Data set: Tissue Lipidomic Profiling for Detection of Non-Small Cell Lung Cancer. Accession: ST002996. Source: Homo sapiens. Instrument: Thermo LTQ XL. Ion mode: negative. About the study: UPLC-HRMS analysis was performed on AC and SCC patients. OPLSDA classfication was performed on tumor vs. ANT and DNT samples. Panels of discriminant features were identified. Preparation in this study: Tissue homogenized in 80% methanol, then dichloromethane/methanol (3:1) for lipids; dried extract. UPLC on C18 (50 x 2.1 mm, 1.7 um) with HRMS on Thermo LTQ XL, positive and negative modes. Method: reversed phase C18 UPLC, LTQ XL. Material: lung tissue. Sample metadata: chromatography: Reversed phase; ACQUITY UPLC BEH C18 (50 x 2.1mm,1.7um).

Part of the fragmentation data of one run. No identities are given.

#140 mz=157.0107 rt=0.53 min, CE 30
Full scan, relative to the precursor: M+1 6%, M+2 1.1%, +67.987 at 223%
-----
89.0230;100.0
-----

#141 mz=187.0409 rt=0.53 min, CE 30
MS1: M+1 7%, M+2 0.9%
-----
71.0124;1.7
72.0077;0.8
88.0390;1.6
89.0229;1.2
92.9300;0.7
102.9552;2.3
104.0339;2.1
107.0488;1.0
112.9841;1.3
114.0230;2.3
115.0194;20.4
118.0496;4.6
125.0961;3.0
128.0341;4.3
130.0861;1.0
145.0970;0.9
187.0410;100.0
-----

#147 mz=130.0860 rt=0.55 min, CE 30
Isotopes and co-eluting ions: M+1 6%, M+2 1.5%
-----
70.0284;4.2
88.0390;18.5
89.0229;77.8
95.0236;2.7
113.0343;9.7
114.0183;13.0
130.0861;100.0
-----

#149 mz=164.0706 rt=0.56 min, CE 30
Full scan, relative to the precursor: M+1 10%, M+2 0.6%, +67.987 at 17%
-----
72.0076;29.3
78.9576;3.2
89.0229;24.4
96.9682;25.4
104.0339;9.6
147.0440;100.0
148.0474;7.9
164.0706;80.1
-----

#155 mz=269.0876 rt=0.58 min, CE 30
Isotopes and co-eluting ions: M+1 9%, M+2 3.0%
-----
89.0230;100.0
-----

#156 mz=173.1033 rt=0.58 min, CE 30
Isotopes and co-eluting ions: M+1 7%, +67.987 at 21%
-----
61.9870;3.8
89.0230;16.6
104.0340;3.4
112.9858;3.6
131.0813;100.0
132.0850;4.3
142.9974;7.0
156.0768;5.3
173.1035;12.8
-----

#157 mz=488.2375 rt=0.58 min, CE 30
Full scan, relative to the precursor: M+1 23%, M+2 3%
-----
68.9943;31.5
112.9842;100.0
-----

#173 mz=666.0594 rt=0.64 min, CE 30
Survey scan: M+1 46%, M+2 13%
-----
74.0045;1.8
74.0092;4.5
636.0621;1.9
652.0569;1.5
666.0598;100.0
-----

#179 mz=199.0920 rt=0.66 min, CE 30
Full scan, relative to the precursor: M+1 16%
-----
57.9743;1.5
58.9444;0.9
65.9370;1.1
78.9576;2.5
88.0391;2.3
91.0285;1.5
96.9678;1.8
99.9243;4.4
103.9749;2.7
130.0861;2.3
131.0447;4.4
131.0811;1.7
132.0290;9.8
140.0110;3.1
178.9912;1.3
179.0858;4.6
187.0547;1.5
195.0802;3.0
197.0761;5.4
199.0920;100.0
-----

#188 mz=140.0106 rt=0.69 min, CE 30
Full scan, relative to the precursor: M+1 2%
-----
78.9576;100.0
140.0105;6.7
-----

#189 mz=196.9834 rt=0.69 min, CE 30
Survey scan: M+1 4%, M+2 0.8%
-----
68.9942;1.7
103.9751;5.9
112.9843;3.6
126.9038;3.3
130.9913;37.3
140.0103;1.3
196.9835;100.0
-----

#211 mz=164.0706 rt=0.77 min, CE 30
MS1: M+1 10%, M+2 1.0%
-----
65.0130;4.7
66.0083;4.7
72.0076;29.9
75.0073;3.3
96.9682;10.3
118.9913;18.3
121.0281;4.7
144.9894;3.0
147.0440;100.0
148.0472;8.8
149.0085;16.3
164.0706;76.5
-----

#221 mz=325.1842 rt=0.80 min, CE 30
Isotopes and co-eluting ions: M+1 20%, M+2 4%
-----
112.9842;0.5
183.0105;2.3
279.2326;0.8
304.9808;2.2
325.1842;100.0
-----

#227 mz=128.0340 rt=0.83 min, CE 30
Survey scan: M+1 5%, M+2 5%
-----
82.0284;2.7
84.0441;0.9
85.0280;1.2
128.0341;100.0
-----

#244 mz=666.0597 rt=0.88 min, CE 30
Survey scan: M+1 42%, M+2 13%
-----
74.0090;5.1
112.9845;2.5
193.8153;2.4
293.0435;2.4
391.9179;2.4
508.4630;2.8
666.0592;100.0
-----

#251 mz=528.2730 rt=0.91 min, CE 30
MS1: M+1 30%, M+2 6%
-----
59.0124;6.5
78.9576;10.0
112.9840;6.1
140.0105;22.6
196.0369;11.8
205.1960;3.4
242.0429;7.9
242.2200;3.6
259.2431;8.9
303.2329;100.0
304.2362;6.4
330.2526;5.7
-----

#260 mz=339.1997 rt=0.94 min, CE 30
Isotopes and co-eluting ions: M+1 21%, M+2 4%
-----
183.0101;2.2
254.9849;0.9
278.9866;1.3
291.8850;0.5
298.9930;0.9
339.1997;100.0
-----

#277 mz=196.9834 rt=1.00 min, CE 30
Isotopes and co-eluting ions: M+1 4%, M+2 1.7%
-----
61.9867;1.3
103.9750;4.6
112.9845;3.0
126.9041;2.3
130.9913;35.2
162.8379;2.1
196.9835;100.0
-----

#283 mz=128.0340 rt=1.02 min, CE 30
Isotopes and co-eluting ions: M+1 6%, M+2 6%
-----
82.0284;2.7
84.0441;0.7
85.0280;1.0
128.0341;100.0
-----

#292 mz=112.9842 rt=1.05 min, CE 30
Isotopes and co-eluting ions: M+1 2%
-----
68.9943;100.0
112.9841;5.3
-----

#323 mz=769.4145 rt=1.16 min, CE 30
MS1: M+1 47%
-----
68.9944;31.7
112.9843;100.0
-----

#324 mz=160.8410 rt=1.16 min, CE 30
-----
132.9800;0.6
160.8410;100.0
-----

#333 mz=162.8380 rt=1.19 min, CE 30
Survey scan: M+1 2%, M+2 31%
-----
65.0130;0.8
92.9945;1.0
118.9912;7.5
142.9916;1.2
162.8380;100.0
-----

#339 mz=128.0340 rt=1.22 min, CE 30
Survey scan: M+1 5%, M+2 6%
-----
82.0282;2.5
84.0440;1.2
85.0282;0.8
128.0340;100.0
-----

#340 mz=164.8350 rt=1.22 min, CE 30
-----
66.0084;2.1
72.0075;1.7
96.9683;0.6
121.0281;0.6
147.0440;4.6
148.0476;0.9
149.0087;0.9
157.8618;1.5
164.8350;100.0
-----

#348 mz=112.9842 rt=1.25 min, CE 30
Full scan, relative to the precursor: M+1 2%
-----
68.9943;100.0
112.9843;5.5
-----

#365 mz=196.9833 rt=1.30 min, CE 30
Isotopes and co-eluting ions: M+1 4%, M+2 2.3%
-----
61.9868;2.6
103.9750;2.2
112.9841;1.4
126.9037;2.1
130.9913;36.5
141.9114;1.2
152.9035;1.5
160.8411;2.0
162.8380;4.5
176.9961;1.1
196.9834;100.0
-----

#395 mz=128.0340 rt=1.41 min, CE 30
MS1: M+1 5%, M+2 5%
-----
82.0285;2.6
84.0442;0.9
85.0280;0.9
128.0340;100.0
-----

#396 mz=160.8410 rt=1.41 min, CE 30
-----
160.8129;0.8
160.8410;100.0
160.8684;0.7
-----

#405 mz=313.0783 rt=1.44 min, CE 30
-----
91.0206;100.0
92.9998;7.9
292.9835;4.7
-----

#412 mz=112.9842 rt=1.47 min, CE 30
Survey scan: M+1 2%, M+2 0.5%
-----
68.9943;100.0
112.9842;5.7
-----

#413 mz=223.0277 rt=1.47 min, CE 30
-----
92.9943;3.6
116.9944;2.8
123.9008;2.5
125.8984;1.5
154.9902;1.1
158.9860;3.9
170.8719;1.2
182.9872;5.9
202.9927;4.6
223.0278;100.0
-----

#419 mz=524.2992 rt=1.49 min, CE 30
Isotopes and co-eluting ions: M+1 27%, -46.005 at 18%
-----
78.9575;17.5
152.9947;100.0
171.0053;3.4
437.2673;13.2
-----

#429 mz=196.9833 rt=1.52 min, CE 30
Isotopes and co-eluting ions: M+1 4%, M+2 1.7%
-----
61.9870;2.3
123.9007;1.1
126.9040;2.8
130.9913;34.0
131.9945;1.1
141.9115;2.7
152.8934;2.4
152.9038;1.4
153.8988;1.7
196.9834;100.0
-----

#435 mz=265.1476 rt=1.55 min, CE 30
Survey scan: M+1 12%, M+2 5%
-----
68.9942;0.8
96.9586;27.5
112.9843;2.6
130.9914;0.9
244.9838;1.2
265.1477;100.0
-----

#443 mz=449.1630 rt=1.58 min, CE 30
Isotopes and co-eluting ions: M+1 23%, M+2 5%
-----
78.9576;15.4
87.9238;29.8
103.9189;100.0
104.9265;27.9
114.9473;16.0
123.9453;29.0
130.9421;8.9
140.0105;19.1
140.9633;11.0
154.9788;15.2
166.9792;21.6
180.9947;45.9
192.9954;7.7
196.0371;30.3
253.2532;14.2
255.2101;11.2
257.2273;22.3
303.2333;18.5
357.1527;14.8
359.1677;11.4
368.9776;7.3
405.1735;18.7
-----

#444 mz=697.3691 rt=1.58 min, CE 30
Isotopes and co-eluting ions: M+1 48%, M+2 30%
-----
66.8825;1.4
103.9189;2.5
118.1215;1.4
122.8926;4.6
146.9621;1.3
148.9086;2.1
174.9552;2.8
216.9714;1.9
252.7930;1.4
259.2434;2.4
303.2324;21.1
304.2361;2.5
337.7183;1.4
353.6891;1.4
393.1283;6.1
394.1330;2.1
395.1432;16.2
396.1432;1.6
697.3689;100.0
-----

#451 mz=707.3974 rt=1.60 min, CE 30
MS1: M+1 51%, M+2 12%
-----
78.0269;3.9
103.9187;7.9
112.9838;4.9
139.8564;5.3
238.7596;3.9
259.2437;12.0
301.2168;5.2
303.2327;100.0
304.2361;7.4
375.1622;9.8
417.1697;5.2
661.3919;5.6
663.4130;19.7
664.4127;5.9
-----

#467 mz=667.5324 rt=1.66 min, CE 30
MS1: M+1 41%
-----
255.2326;100.0
256.2363;9.6
-----

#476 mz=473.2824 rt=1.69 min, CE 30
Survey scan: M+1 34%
-----
81.8921;0.9
115.0193;1.8
146.9372;2.9
190.9274;1.9
205.1586;1.3
216.9176;1.5
255.2358;1.6
262.2220;1.1
311.3007;1.1
328.9808;4.9
348.9875;1.4
473.2823;100.0
-----

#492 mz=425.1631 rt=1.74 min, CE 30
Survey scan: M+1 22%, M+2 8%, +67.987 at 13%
-----
112.9849;42.4
279.2320;93.5
381.1749;100.0
384.9911;52.4
-----

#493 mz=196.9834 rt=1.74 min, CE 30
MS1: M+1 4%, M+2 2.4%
-----
61.9869;3.6
103.9187;1.7
123.9008;1.1
126.9039;2.5
130.9914;35.9
141.9118;3.4
152.8936;2.1
152.9036;1.9
153.8991;4.0
162.8382;3.7
196.9835;100.0
-----

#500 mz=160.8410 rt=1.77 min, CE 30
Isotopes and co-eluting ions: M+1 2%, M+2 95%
-----
159.8684;0.6
160.8410;100.0
160.8684;0.6
-----

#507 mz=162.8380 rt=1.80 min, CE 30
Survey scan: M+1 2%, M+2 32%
-----
65.0129;0.7
92.9942;0.5
118.9913;5.3
142.9913;0.8
162.8380;100.0
-----

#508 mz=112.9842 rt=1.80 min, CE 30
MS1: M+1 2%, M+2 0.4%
-----
68.9943;100.0
112.9842;5.1
-----

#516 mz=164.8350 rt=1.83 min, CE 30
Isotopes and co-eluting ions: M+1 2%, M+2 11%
-----
61.9868;0.5
66.0082;1.3
72.0076;0.9
121.0283;0.5
125.8718;0.9
147.0437;2.4
149.0082;0.6
157.8621;2.0
164.8351;100.0
-----

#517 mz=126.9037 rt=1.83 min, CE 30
-----
125.8718;1.1
125.8988;0.6
126.8798;21.5
126.9037;100.0
-----

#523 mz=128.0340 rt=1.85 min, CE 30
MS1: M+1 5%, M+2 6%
-----
82.0283;2.9
84.0440;0.7
85.0280;1.0
128.0340;100.0
-----

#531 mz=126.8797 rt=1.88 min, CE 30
-----
125.8718;0.7
125.8982;1.0
126.8798;24.0
126.9037;100.0
-----

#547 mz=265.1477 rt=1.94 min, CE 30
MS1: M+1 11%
-----
68.9943;7.9
96.9586;24.6
112.9841;21.9
126.9037;8.8
128.9000;3.3
130.9916;4.0
216.9889;6.0
219.8448;5.2
220.8123;4.4
224.0969;2.6
237.8946;23.9
244.9840;8.2
265.1477;100.0
-----

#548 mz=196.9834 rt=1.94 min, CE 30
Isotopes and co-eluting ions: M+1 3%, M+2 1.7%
-----
61.9869;4.9
68.9943;1.2
103.9189;1.9
103.9752;3.6
112.9841;1.7
123.9007;1.5
126.9040;2.3
130.9913;32.9
141.9115;5.5
152.9036;1.3
153.8983;4.4
160.8409;1.3
162.8382;3.4
196.9835;100.0
-----

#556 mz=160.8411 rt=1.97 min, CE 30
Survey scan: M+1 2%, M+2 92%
-----
159.8688;0.5
160.8131;0.6
160.8410;100.0
160.8685;0.7
-----

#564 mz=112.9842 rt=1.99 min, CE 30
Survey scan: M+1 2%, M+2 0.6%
-----
68.9943;100.0
112.9843;5.1
-----

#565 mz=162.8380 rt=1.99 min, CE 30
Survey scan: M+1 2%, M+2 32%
-----
65.0131;1.1
92.9944;0.5
118.9912;8.6
142.9912;1.1
162.8380;100.0
-----

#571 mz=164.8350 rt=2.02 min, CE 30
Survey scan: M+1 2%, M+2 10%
-----
61.9869;1.1
65.9972;0.5
66.0082;2.0
72.0077;1.0
119.9943;0.6
121.0279;1.1
125.8719;1.0
136.9311;0.9
147.0440;3.7
148.0468;0.8
157.8616;2.0
164.8350;100.0
-----

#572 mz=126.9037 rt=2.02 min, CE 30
-----
82.0284;0.5
126.9037;100.0
-----

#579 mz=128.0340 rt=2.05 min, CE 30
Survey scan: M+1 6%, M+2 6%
-----
82.0282;2.3
84.0440;0.7
85.0282;0.7
128.0340;100.0
-----

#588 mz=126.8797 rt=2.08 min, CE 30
-----
125.8722;0.8
125.8984;0.7
126.8798;19.4
126.9037;100.0
-----

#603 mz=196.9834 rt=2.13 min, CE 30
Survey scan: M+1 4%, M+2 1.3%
-----
61.9869;6.0
103.9188;2.0
103.9751;3.8
112.9841;2.2
123.9010;1.2
126.9038;2.8
130.9913;35.3
141.9112;4.9
152.8935;1.4
152.9040;1.2
153.8987;4.7
160.8407;1.1
162.8378;3.8
196.9835;100.0
-----

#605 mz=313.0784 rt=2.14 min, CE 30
-----
74.9894;3.2
91.0206;100.0
92.9998;8.6
292.9833;3.8
-----
